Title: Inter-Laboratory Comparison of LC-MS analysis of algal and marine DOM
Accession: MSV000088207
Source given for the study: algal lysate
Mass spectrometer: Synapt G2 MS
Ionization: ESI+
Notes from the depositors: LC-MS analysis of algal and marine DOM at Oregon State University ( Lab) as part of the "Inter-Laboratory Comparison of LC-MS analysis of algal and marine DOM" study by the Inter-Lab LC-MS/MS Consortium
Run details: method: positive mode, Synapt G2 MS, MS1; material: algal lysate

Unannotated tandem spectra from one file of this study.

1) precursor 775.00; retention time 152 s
Product m/z | Rel. Int.
:--- | :---
556.2738 | 100
557.2762 | 30
558.2795 | 6

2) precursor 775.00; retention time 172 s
Product m/z | Rel. Int.
:--- | :---
556.2738 | 100
557.2762 | 31
558.2795 | 7
610.2012 | 4

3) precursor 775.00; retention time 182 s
Product m/z | Rel. Int.
:--- | :---
556.2738 | 100
557.2762 | 30
558.2899 | 7
578.2614 | 5
